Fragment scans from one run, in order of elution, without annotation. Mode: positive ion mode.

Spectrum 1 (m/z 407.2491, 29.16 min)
360.188[100]|361.196[25]|362.079[3]|388.903[2]

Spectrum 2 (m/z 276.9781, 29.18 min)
179.158[2]|190.874[7]|199.053[41]|204.167[7]|214.913[8]|217.082[100]|234.017[3]|235.031[6]|259.104[9]|275.275[10]

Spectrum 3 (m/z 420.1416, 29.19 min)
107.098[24]|127.059[32]|148.907[38]|167.094[42]|171.166[14]|226.056[25]|238.986[27]|274.121[11]|274.934[34]|301.964[52]|303.130[11]|313.067[99]|313.984[16]|336.199[19]|340.191[14]|341.224[21]|353.224[13]|359.035[13]|359.936[33]|360.913[51]|372.052[11]|373.241[11]|374.115[15]|374.936[33]|376.079[13]|382.856[29]|383.684[12]|384.959[19]|392.122[47]|393.200[19]|400.182[33]|400.982[91]|401.921[41]|402.913[100]|403.962[19]|418.166[38]

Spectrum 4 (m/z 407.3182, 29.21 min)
360.198[100]|361.187[26]|362.184[3]

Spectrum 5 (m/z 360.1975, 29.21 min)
262.731[20]|280.910[12]|304.021[20]|313.809[45]|315.017[14]|318.977[16]|342.704[100]|344.244[16]|345.145[19]

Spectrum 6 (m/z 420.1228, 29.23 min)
107.129[27]|127.041[39]|148.916[47]|167.138[42]|191.013[22]|226.090[28]|239.161[39]|275.011[49]|292.951[25]|302.086[50]|313.123[86]|314.091[15]|327.071[15]|336.228[34]|340.160[14]|341.122[19]|358.029[12]|359.154[27]|360.021[20]|360.996[70]|372.276[15]|373.038[19]|374.002[20]|374.999[23]|376.038[23]|382.800[43]|383.885[24]|384.949[23]|392.155[52]|393.093[12]|400.431[60]|401.111[82]|402.080[64]|402.945[100]|403.974[27]|418.107[55]

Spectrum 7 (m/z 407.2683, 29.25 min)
360.213[100]|361.215[24]|362.189[4]|405.221[2]

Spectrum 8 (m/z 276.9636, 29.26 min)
146.145[2]|199.163[5]|215.087[5]|217.014[100]|220.092[16]|257.162[7]|275.071[3]

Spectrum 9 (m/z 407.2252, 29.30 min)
360.101[100]|361.174[29]|362.256[4]|388.960[3]

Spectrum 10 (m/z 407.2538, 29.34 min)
360.152[100]|361.161[24]|362.148[3]|388.956[2]

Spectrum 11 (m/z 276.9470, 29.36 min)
164.076[5]|199.030[9]|216.878[100]|235.194[3]|259.071[16]

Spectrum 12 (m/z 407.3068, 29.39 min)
360.169[100]|361.209[25]|362.094[5]|389.043[2]

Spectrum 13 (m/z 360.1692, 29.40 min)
304.959[9]|306.128[8]|315.000[27]|318.009[100]|319.066[14]|342.977[57]

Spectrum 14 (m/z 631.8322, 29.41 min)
216.962[4]|248.909[55]|277.035[13]|378.137[6]|406.155[100]|613.043[2]|615.035[2]

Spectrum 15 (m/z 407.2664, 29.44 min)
360.137[100]|361.187[25]|362.161[3]

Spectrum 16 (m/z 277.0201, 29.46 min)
120.971[5]|199.031[40]|215.067[4]|216.983[100]|234.982[5]|259.022[12]|275.246[2]

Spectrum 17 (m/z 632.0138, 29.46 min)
216.897[4]|248.894[59]|276.998[13]|378.089[5]|406.135[100]

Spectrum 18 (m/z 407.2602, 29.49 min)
360.165[100]|361.149[28]|362.155[4]

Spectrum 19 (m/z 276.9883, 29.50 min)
112.957[2]|199.015[19]|214.802[5]|216.952[100]|235.239[3]|259.037[24]

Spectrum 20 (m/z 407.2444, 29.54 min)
360.104[100]|361.147[30]|362.190[4]

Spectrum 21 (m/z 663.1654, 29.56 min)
551.068[15]|552.179[3]|607.056[100]|608.146[13]

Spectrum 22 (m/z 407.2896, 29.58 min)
360.223[100]|361.171[23]|362.199[4]

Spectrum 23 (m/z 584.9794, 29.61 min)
133.040[27]|177.097[31]|199.243[15]|221.037[29]|243.064[15]|264.964[21]|283.140[5]|286.980[6]|296.999[9]|309.047[12]|334.056[8]|339.737[8]|341.059[25]|355.691[56]|378.228[12]|385.079[30]|386.077[12]|399.397[24]|400.253[20]|421.454[19]|428.143[10]|429.009[8]|443.746[9]|447.159[6]|450.023[45]|450.851[8]|459.223[100]|465.391[6]|519.013[10]|520.022[5]|540.768[27]|562.819[40]|563.621[8]|564.267[6]|575.954[9]|576.827[14]

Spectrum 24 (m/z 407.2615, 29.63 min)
360.159[100]|361.176[24]|362.149[4]|389.002[3]

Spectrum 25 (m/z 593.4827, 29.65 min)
309.184[8]|310.289[3]|327.298[2]|368.302[2]|377.885[2]|399.733[2]|458.860[13]|575.112[3]|576.021[3]|576.818[3]|584.658[100]|585.412[69]|591.236[2]

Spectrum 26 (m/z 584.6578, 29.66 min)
133.105[10]|177.110[11]|199.151[7]|221.191[13]|243.026[4]|264.987[9]|273.341[10]|296.905[3]|309.117[6]|326.183[3]|341.093[9]|342.228[2]|352.934[4]|355.715[30]|377.417[24]|378.346[8]|385.121[13]|396.891[4]|399.769[12]|406.179[2]|414.829[3]|436.669[4]|443.759[2]|447.144[2]|450.016[25]|450.717[6]|458.729[100]|459.767[5]|508.289[2]|520.026[3]|531.493[3]|540.617[13]|541.375[11]|562.836[20]|564.448[4]|576.150[9]

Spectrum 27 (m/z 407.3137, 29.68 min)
360.163[100]|361.175[27]|362.216[3]

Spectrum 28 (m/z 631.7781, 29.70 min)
216.930[4]|249.067[57]|276.997[13]|378.213[6]|406.116[100]|613.476[2]

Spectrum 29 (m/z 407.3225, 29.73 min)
360.136[100]|361.118[27]|362.219[4]

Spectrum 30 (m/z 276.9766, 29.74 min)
120.997[3]|191.121[3]|199.000[4]|215.052[7]|216.931[100]|230.750[3]|233.914[4]|258.165[5]|259.077[12]

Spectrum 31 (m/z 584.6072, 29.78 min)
133.043[8]|177.038[13]|199.206[5]|221.058[17]|243.092[6]|264.910[12]|295.340[8]|296.036[4]|297.148[3]|309.108[5]|317.857[5]|341.200[11]|352.934[5]|355.689[25]|377.767[22]|385.051[16]|386.121[2]|399.434[11]|400.157[6]|421.420[4]|422.195[2]|443.513[2]|447.121[3]|450.057[28]|451.003[4]|458.779[100]|459.792[4]|508.381[3]|518.781[2]|540.736[17]|561.075[2]|562.790[21]|563.982[5]|576.228[8]

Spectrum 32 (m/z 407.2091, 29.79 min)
360.127[100]|361.192[26]|362.180[4]|405.251[2]

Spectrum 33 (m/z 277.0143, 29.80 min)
95.039[10]|158.040[9]|175.032[6]|177.045[5]|198.979[14]|216.956[100]|234.820[7]|259.133[16]

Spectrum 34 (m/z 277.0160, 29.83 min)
217.031[100]|235.003[7]|257.920[3]|258.936[12]

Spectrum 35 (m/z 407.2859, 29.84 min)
360.107[100]|361.126[29]|362.218[3]

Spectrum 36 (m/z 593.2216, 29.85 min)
309.163[8]|310.340[2]|327.275[2]|355.728[3]|399.433[3]|458.743[13]|540.975[3]|575.834[5]|576.955[2]|584.598[100]|585.366[72]|591.175[2]

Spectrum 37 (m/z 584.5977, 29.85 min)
133.110[15]|177.087[17]|199.077[14]|208.117[4]|221.066[20]|242.995[11]|243.763[5]|264.967[17]|309.033[8]|334.222[3]|341.009[13]|342.227[4]|353.029[5]|355.676[34]|377.688[16]|385.046[19]|397.042[5]|400.150[8]|421.500[5]|436.728[5]|447.204[5]|450.151[27]|451.069[5]|458.733[100]|459.745[11]|465.483[4]|487.282[4]|508.224[4]|518.691[7]|531.827[8]|540.843[22]|560.992[4]|562.559[12]|563.248[7]|564.200[7]|576.318[11]

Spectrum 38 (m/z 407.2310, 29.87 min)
360.142[100]|361.192[25]|362.199[3]|389.030[2]

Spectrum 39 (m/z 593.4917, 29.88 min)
309.246[6]|310.237[3]|355.754[2]|377.872[2]|458.833[12]|540.865[3]|575.212[3]|576.095[2]|584.684[100]|585.376[71]|591.168[3]

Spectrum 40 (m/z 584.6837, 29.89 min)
133.137[10]|177.139[12]|199.066[4]|221.118[19]|243.130[6]|264.959[5]|296.174[2]|297.079[2]|309.112[5]|317.659[6]|341.036[11]|341.988[3]|352.985[5]|355.734[25]|377.694[21]|385.155[11]|397.084[3]|400.214[4]|405.772[3]|421.501[4]|422.402[3]|427.860[3]|447.313[3]|450.069[23]|450.760[8]|458.750[100]|459.716[8]|464.044[2]|520.149[3]|540.703[11]|541.456[3]|560.831[4]|562.880[13]|564.003[8]|576.008[7]|577.009[3]

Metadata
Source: Natronocalculus amylovorans
MS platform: LTQ XL
Study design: Intact polar lipids of halo(alkali)philic archaea from hypersaline lakes were profiled, one run per strain. The design is a survey of lipid composition across species, with no experimental treatment.
Setting: hypersaline lake isolate
Material: archaeal biomass lipid extract
Study: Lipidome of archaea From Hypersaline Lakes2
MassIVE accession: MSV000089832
